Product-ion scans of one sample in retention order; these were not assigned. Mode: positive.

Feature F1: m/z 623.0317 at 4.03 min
strong (>30%): 477.9826 540.0027 623.0319
medium (5-30%): 283.2465 289.9267 331.9394 351.9482 353.9413 393.9608 413.9686 415.9631 455.9814 457.9775 475.9865 541.0066 558.0148
weak (<5%): 125.9539 287.9307 373.9540 478.9802 559.0168

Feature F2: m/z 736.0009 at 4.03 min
strong (>30%): 89.0156 133.0504 177.0832
medium (5-30%): 85.0573 97.0572 117.0521 134.0548 144.0428 155.0669 166.0598 178.0855 184.0453 188.0744 210.0907 221.1152 225.2341 239.1277 265.1451 283.1555 313.2949 333.1757 377.2029 421.2304 474.3761 485.3413 733.4110 733.4546 733.5128 735.9962

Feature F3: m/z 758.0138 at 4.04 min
strong (>30%): 89.0161 133.0510 177.0840 184.0455
medium (5-30%): 117.0518 124.0443 127.1112 139.0429 166.0603 175.0660 181.0524 195.0727 197.0508 207.0732 209.0558 221.1117 235.1077 253.0865 265.1471 311.1338 329.1442 333.1744 343.1207 351.1294 353.1430 367.1635 377.1982 381.1434 427.2949 441.2000 479.3289 716.4566 754.6314 755.4804 755.6256 756.5013

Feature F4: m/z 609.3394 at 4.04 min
strong (>30%): 609.3383
medium (5-30%): 607.3245
weak (<5%): 87.0008 97.0218 113.0211 115.0362 117.0535 123.0018 137.0224 144.0186 169.0582 175.1039 177.0595 177.0821 178.1013 181.0534 197.0517 211.0686 233.1531 237.0868 267.1013 309.1527 311.1295 321.1508 323.1320 331.1942 343.1194 347.1756 365.1390 371.2356 422.1791 563.3738 607.3906

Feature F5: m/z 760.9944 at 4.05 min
strong (>30%): 184.0459
medium (5-30%): 89.0135 124.9610 133.0512 193.0601 209.0530 329.1447 343.1209 758.5576 759.4679 760.9946
weak (<5%): 87.0007 101.0568 115.0368 117.0511 137.0220 137.0609 151.1168 153.0590 177.0850 185.0491 186.0902 191.0704 197.0536 237.0906 251.1072 253.0817 267.1046 293.1287 307.1417 311.1321 341.1532 369.1753 435.3425 757.5119 759.4000

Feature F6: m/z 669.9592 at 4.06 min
strong (>30%): 89.0156 133.0507 177.0839
medium (5-30%): 85.0563 97.0598 117.0531 124.0435 131.0360 144.0428 155.0656 166.0598 175.0674 178.0867 188.0742 210.0912 221.1169 283.1584 283.2448 299.0468 313.2953 333.1750 355.0592 357.3264 377.2051 419.2142 421.2343 471.3216 657.3725

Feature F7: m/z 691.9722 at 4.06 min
strong (>30%): 89.0157 133.0509 177.0837 184.0456 309.2637
medium (5-30%): 97.0614 117.0522 124.0447 131.0359 134.0524 144.0433 166.0601 175.0679 178.0897 209.0506 221.1169 239.1263 283.1585 310.2609 313.2953 333.1712 343.1163 375.1913 377.2055 421.2399 427.2914 443.2929 650.9258 689.4949 690.4699

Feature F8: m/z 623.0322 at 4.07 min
strong (>30%): 477.9837 540.0031 623.0322
medium (5-30%): 133.0507 177.0834 289.9247 331.9404 351.9466 393.9617 413.9678 415.9631 455.9813 457.9756 475.9869 541.0052 558.0142
weak (<5%): 89.0164 269.9165 290.9117 353.9442 395.9572 411.9696 478.9800 559.0176

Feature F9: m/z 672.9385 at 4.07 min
strong (>30%): 672.9354
medium (5-30%): 85.0577 89.0155 111.0766 113.0222 117.0514 123.0420 133.0498 135.0649 144.0426 147.0698 166.0583 177.0839 188.0758 195.0732 207.0816 221.1136 255.1035 283.1604 283.2480 343.1155 355.0564 359.1490 377.2055 421.2303 427.2821 441.3077 443.3124 611.3359 670.4440
weak (<5%): 344.1202

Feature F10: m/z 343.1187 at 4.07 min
strong (>30%): 343.1195
medium (5-30%): 81.0242 121.0593 123.0415 123.0785 133.0649 139.0779 149.1001 197.0515 240.2113 244.1566 284.2768 341.2036 341.2545

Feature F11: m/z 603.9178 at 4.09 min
strong (>30%): 89.0159 133.0508 177.0844
medium (5-30%): 111.0777 124.0444 134.0536 144.0433 166.0605 207.0766 219.1113 221.1165 263.1441 264.1502 283.1581 309.2658 313.2985 321.1341 333.1758 343.1170 377.2048 421.2270 427.2971 443.2918 463.2439 569.3093 600.4515 601.4562

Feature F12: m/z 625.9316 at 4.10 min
strong (>30%): 623.0314
medium (5-30%): 311.1116 541.0076 622.0296 624.0344
weak (<5%): 89.0156 109.0616 117.0537 133.0500 165.0226 177.0833 221.1149 283.1498 333.1713 343.1207 344.1194 377.2036 393.9583 476.9942 477.9754 478.9943 540.0053 542.0041 558.0198 559.0125 623.4161

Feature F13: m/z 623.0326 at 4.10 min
strong (>30%): 477.9838 540.0033 623.0322
medium (5-30%): 331.9398 351.9483 393.9612 413.9678 415.9623 455.9831 457.9756 475.9879 541.0070 558.0169
weak (<5%): 289.9243 290.9107 333.9344 478.9856

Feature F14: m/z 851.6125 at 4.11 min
strong (>30%): 849.5986 851.6124
medium (5-30%): 373.2109 427.3316
weak (<5%): 97.0212 99.0017 113.0213 117.0488 124.0469 149.0262 186.1568 196.0816 237.0853 250.0953 293.1505 343.1151 355.0495 357.1353 383.2947 393.1783 425.3503 451.2922 562.3663 808.0031 848.5829 848.6335 849.5063

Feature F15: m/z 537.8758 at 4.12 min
strong (>30%): 89.0159 133.0502 144.0430 177.0835 333.1762 377.2055
medium (5-30%): 86.9998 97.0590 102.0276 109.0604 123.0053 123.0436 131.0350 166.0582 221.1166 239.1224 282.2580 283.1570 283.2711 284.9929 289.1443 299.2885 399.2618 419.2179 421.2299 493.2702 525.2827 535.4183

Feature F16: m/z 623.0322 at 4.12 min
strong (>30%): 477.9836 540.0035 558.0135 623.0320
medium (5-30%): 289.9271 331.9388 351.9467 393.9606 413.9683 415.9652 455.9799 475.9885 541.0055
weak (<5%): 391.9648 457.9796 478.9874 545.2534 605.2744

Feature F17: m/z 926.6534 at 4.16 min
strong (>30%): 926.6526
weak (<5%): 89.0168 133.0493

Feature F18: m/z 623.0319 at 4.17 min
strong (>30%): 477.9837 540.0027 623.0320
medium (5-30%): 289.9276 331.9392 393.9606 413.9669 415.9626 455.9818 475.9861 541.0067 558.0161
weak (<5%): 287.9299 291.9224 329.9443 351.9464 353.9438 457.9773 478.9820

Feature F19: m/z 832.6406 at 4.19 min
strong (>30%): 89.0160 133.0503 177.0827 832.6407
medium (5-30%): 71.0380 85.0564 87.0002 97.0595 111.0765 113.0195 117.0522 131.0350 134.0545 141.1297 178.0886 221.1128 265.1445 313.2986 591.3622 749.5388 815.6083 816.6206 817.6300
weak (<5%): 107.0322 161.0849 183.1815 184.0456 219.1023 225.2331 269.2633 283.1578 314.3022 327.1874 357.3239 397.2289 471.2136

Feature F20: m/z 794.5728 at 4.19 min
strong (>30%): 793.5689 794.5728

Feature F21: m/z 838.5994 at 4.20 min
strong (>30%): 838.6005
medium (5-30%): 835.5800 836.5984
weak (<5%): 117.0538 123.0015 133.0475 165.0607 166.0594 197.0518 239.0643 251.1019 255.1031 267.0683 321.1496 329.1428 337.1512 349.1545 387.1763 399.1938 437.8465 461.3120 465.3040 750.5394 795.5455 836.5074

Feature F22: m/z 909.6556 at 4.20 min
strong (>30%): 909.6552
medium (5-30%): 907.6424
weak (<5%): 123.0029 133.0486 135.0427 173.1202 195.0751 267.1043 295.1390 309.1148 311.1094 329.1412 447.2481 459.2037 539.3259 539.4653 553.2997

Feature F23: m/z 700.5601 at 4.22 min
strong (>30%): 89.0157 133.0503 177.0834
medium (5-30%): 85.0564 87.0004 117.0528 178.0878 221.1131 313.2965 357.3252 683.5284 700.5613
weak (<5%): 90.0181 97.0609 99.0739 121.0637 127.1111 134.0548 137.0244 141.1272 155.1475 169.1628 175.0676 183.1803 184.0420 193.0934 209.0529 211.0722 225.2364 239.1283 265.1475 266.1504 329.1432 371.2131 684.5338 697.4868

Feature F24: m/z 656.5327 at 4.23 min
strong (>30%): 89.0158 133.0506 177.0839
medium (5-30%): 85.0549 117.0527 134.0538 167.0252 169.1629 225.2358 269.2651 284.9958 299.0439 313.2944 343.1177 355.0564 356.0557 357.3260 415.2464 639.4993 656.5266
weak (<5%): 71.0374 99.0756 111.0777 113.0945 123.0425 127.1115 178.0874 221.1152 239.0727 240.0791 283.1604 309.1736 329.1467 341.1465 357.0495 640.5016

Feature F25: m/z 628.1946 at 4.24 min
strong (>30%): 223.0405 225.0203 284.9926 299.0454 355.0576 356.0585 359.0171
medium (5-30%): 72.9990 91.0134 167.0249 224.0413 226.0210 266.9791 281.0338 285.9933 286.9908 297.0653 300.0464 301.0434 303.0035 357.0558 360.0162 361.0153 371.0906 372.0907 373.0713 429.0808
weak (<5%): 149.0121 207.0071 227.0149 268.9643 304.0036 341.0050 358.0544 374.0725 430.0822

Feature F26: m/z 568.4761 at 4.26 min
strong (>30%): 89.0163 123.0056 133.0514 177.0833 282.2598 343.1153 565.3730 566.3712
medium (5-30%): 87.0012 95.0412 111.0768 121.0630 125.0931 179.0357 195.0638 207.1080 209.0531 223.0728 237.0867 238.0918 251.0691 251.1060 295.1357 310.2870 311.1152 311.2950 313.1551 319.1755 321.1418 327.1838 481.2553 483.2502 485.3609 509.3560 565.3102 566.6309

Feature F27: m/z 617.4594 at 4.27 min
strong (>30%): 477.9832 540.0040 558.0156 617.4617
medium (5-30%): 123.0435 125.9560 137.0216 141.0563 195.0734 197.0542 235.1126 287.9279 289.9237 290.9106 331.9423 343.1204 347.1761 351.9488 353.9439 373.9525 393.9596 395.9601 413.9673 415.9629 455.9808 475.9899 495.9947 615.4453
weak (<5%): 248.9601 255.1050 269.9158 291.9164 292.9239 411.9721 478.9720 615.3815

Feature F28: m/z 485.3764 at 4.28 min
strong (>30%): 485.3754
medium (5-30%): 483.3621 483.4553
weak (<5%): 107.0430 110.0669 116.0737 123.0005 123.0432 124.0481 135.0491 135.0799 137.0241 138.0311 144.0131 167.0612 179.0411 181.0585 197.0535 209.0598 219.0845 221.0932 233.2074 240.0724 251.0507 279.1393 281.1214 285.1466 293.1240 337.1843 343.1154 353.1816 369.2482 383.1626 482.2740 483.2622

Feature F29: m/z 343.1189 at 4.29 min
strong (>30%): 343.1198
medium (5-30%): 109.0238 113.0213 135.0820 153.0233 167.0779 255.1022 341.2550
weak (<5%): 123.0412 127.0362 137.0943 175.0834 183.0375 273.1502

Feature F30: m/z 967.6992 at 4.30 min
strong (>30%): 967.6988
medium (5-30%): 965.6820
weak (<5%): 115.0741 117.0542 118.0570 169.0545 173.1240 174.1298 241.1053 253.0840 343.1177 622.0237 737.5090 964.7501

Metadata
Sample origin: Pseudo-nitzschia multistriata
Mass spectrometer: impact HD
Preparation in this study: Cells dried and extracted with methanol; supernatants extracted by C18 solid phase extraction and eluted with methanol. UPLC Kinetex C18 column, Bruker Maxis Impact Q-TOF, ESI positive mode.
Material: culture supernatant (exometabolome)
Extract: methanol; C18 solid phase extraction
Study: Pseudo-nitzschia multistriata
Keywords: Pseudo-nitzschia, Natural Products, Endometabolome, Exometabolome
